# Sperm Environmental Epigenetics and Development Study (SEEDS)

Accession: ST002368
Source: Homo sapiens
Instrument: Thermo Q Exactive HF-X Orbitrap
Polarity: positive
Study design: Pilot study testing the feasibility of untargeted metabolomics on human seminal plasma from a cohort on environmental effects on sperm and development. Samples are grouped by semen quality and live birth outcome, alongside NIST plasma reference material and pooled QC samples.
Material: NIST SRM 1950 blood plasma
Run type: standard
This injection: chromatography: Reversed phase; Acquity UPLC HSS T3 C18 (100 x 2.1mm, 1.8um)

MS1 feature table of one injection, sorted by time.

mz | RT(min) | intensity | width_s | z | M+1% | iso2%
183.0806 | 12.09 | 8.6e6 | 5 | - | - | -
167.1066 | 12.09 | 7.0e5 | 8 | - | - | -
277.1410 | 12.09 | 5.8e5 | 8 | - | - | -
148.0023 | 12.09 | 4.0e5 | 386 | - | - | -
128.9799 | 12.09 | 3.4e5 | 419 | - | - | -
111.0442 | 12.09 | 2.1e5 | 11 | - | - | -
103.9782 | 12.11 | 1.8e6 | 412 | - | - | -
299.1391 | 12.11 | 4.9e5 | 9 | - | - | -
157.0023 | 12.11 | 2.8e5 | 278 | - | - | -
297.9282 | 12.11 | 2.4e5 | 6 | - | - | -
113.1075 | 12.11 | 2.1e5 | 12 | - | - | -
216.0081 | 12.11 | 1.9e5 | 26 | - | - | -
172.1697 | 12.14 | 7.4e5 | 5 | - | - | -
158.0966 | 12.14 | 2.5e5 | 138 | - | - | -
253.1412 | 12.16 | 2.1e6 | 8 | - | - | -
211.1305 | 12.16 | 1.9e6 | 6 | - | - | -
225.1460 | 12.16 | 4.8e5 | 12 | - | - | -
209.1522 | 12.16 | 3.4e5 | 8 | - | - | -
265.1410 | 12.19 | 2.6e6 | 5 | - | - | -
239.1254 | 12.19 | 1.5e6 | 6 | - | - | -
233.0433 | 12.19 | 5.5e5 | 287 | - | - | -
249.1462 | 12.19 | 4.7e5 | 13 | - | - | -
151.0016 | 12.19 | 2.5e5 | 109 | - | - | -
105.0700 | 12.19 | 2.1e5 | 14 | - | - | -
193.1201 | 12.22 | 2.0e6 | 6 | - | - | -
183.1745 | 12.22 | 3.7e5 | 12 | - | - | -
137.0661 | 12.22 | 2.7e5 | 30 | - | - | -
153.0436 | 12.22 | 2.3e5 | 9 | - | - | -
139.0631 | 12.22 | 2.3e5 | 16 | - | - | -
176.1282 | 12.22 | 2.1e5 | 14 | - | - | -
209.1537 | 12.24 | 2.0e6 | 6 | - | - | -
223.1669 | 12.24 | 1.4e6 | 15 | - | - | -
427.2669 | 12.24 | 1.1e6 | 14 | - | - | -
121.1013 | 12.24 | 9.2e5 | 8 | - | - | -
167.1066 | 12.24 | 8.5e5 | 8 | - | - | -
152.9856 | 12.24 | 2.5e5 | 107 | - | - | -
235.1305 | 12.27 | 5.7e6 | 6 | - | - | -
195.1382 | 12.27 | 2.8e6 | 6 | - | - | -
227.1643 | 12.27 | 1.8e6 | 6 | - | - | -
291.1566 | 12.27 | 1.2e6 | 6 | - | - | -
167.1432 | 12.27 | 4.3e5 | 9 | - | - | -
201.1850 | 12.27 | 2.6e5 | 9 | - | - | -
128.1072 | 12.27 | 2.2e5 | 25 | - | - | -
255.1567 | 12.29 | 1.0e7 | 6 | - | - | -
180.0284 | 12.29 | 1.1e6 | 345 | - | - | -
171.1381 | 12.29 | 1.0e6 | 12 | - | - | -
70.9805 | 12.29 | 8.7e5 | 459 | - | - | -
147.1201 | 12.29 | 8.3e5 | 78 | - | - | -
118.1251 | 12.29 | 2.5e5 | 17 | - | - | -
146.0032 | 12.29 | 2.5e5 | 52 | - | - | -
158.0127 | 12.29 | 2.3e5 | 14 | - | - | -
144.9810 | 12.32 | 2.5e6 | 503 | - | - | -
193.0386 | 12.32 | 2.4e6 | 528 | - | - | -
260.0010 | 12.32 | 1.3e6 | 256 | - | - | -
194.1177 | 12.32 | 9.1e5 | 5 | - | - | -
213.1487 | 12.32 | 8.0e5 | 6 | - | - | -
214.2530 | 12.32 | 4.1e5 | 12 | - | - | -
203.9933 | 12.32 | 3.1e5 | 29 | - | - | -
337.0041 | 12.32 | 2.7e5 | 19 | - | - | -
111.0207 | 12.32 | 2.3e5 | 19 | - | - | -
201.0238 | 12.32 | 2.1e5 | 11 | - | - | -
263.0562 | 12.34 | 3.9e6 | 28 | - | - | -
136.0045 | 12.34 | 3.3e6 | 387 | - | - | -
223.1305 | 12.34 | 1.5e6 | 6 | - | - | -
116.9841 | 12.34 | 1.5e6 | 15 | - | - | -
264.0557 | 12.34 | 5.3e5 | 28 | - | - | -
183.1381 | 12.34 | 4.6e5 | 19 | - | - | -
171.9793 | 12.34 | 4.6e5 | 435 | - | - | -
265.0529 | 12.34 | 3.3e5 | 28 | - | - | -
279.9553 | 12.34 | 2.7e5 | 57 | - | - | -
129.0304 | 12.37 | 7.4e6 | 61 | - | - | -
331.0022 | 12.37 | 4.1e6 | 6 | - | - | -
131.0106 | 12.37 | 2.8e6 | 6 | - | - | -
251.0002 | 12.37 | 2.5e6 | 6 | - | - | -
174.9923 | 12.37 | 1.3e6 | 6 | - | - | -
200.2374 | 12.37 | 9.6e5 | 6 | - | - | -
149.0169 | 12.37 | 4.7e5 | 14 | - | - | -
325.0267 | 12.37 | 3.2e5 | 12 | - | - | -
263.1616 | 12.37 | 3.0e5 | 25 | - | - | -
133.9618 | 12.37 | 2.8e5 | 89 | - | - | -
151.0735 | 12.37 | 2.7e5 | 20 | - | - | -
163.1482 | 12.37 | 2.6e5 | 11 | - | - | -
200.0090 | 12.37 | 2.5e5 | 14 | - | - | -
151.0016 | 12.37 | 2.5e5 | 11 | - | - | -
151.1119 | 12.37 | 2.5e5 | 8 | - | - | -
233.0785 | 12.37 | 2.3e5 | 26 | - | - | -
252.9972 | 12.40 | 1.5e6 | 6 | - | - | -
105.0398 | 12.40 | 2.7e5 | 284 | - | - | -
151.0165 | 12.42 | 9.8e5 | 421 | - | - | -
335.1828 | 12.42 | 5.4e5 | 11 | - | - | -
164.9896 | 12.42 | 5.1e5 | 92 | - | - | -
240.1651 | 12.42 | 2.8e5 | 19 | - | - | -
181.1588 | 12.42 | 2.6e5 | 8 | - | - | -
170.0965 | 12.45 | 4.5e5 | 22 | - | - | -
249.1097 | 12.47 | 8.5e6 | 5 | - | - | -
263.1254 | 12.47 | 6.2e6 | 6 | - | - | -
181.1224 | 12.47 | 3.4e6 | 6 | - | - | -
230.2479 | 12.47 | 1.5e6 | 6 | - | - | -
246.1522 | 12.47 | 1.3e6 | 6 | - | - | -
255.9697 | 12.47 | 3.0e5 | 308 | - | - | -
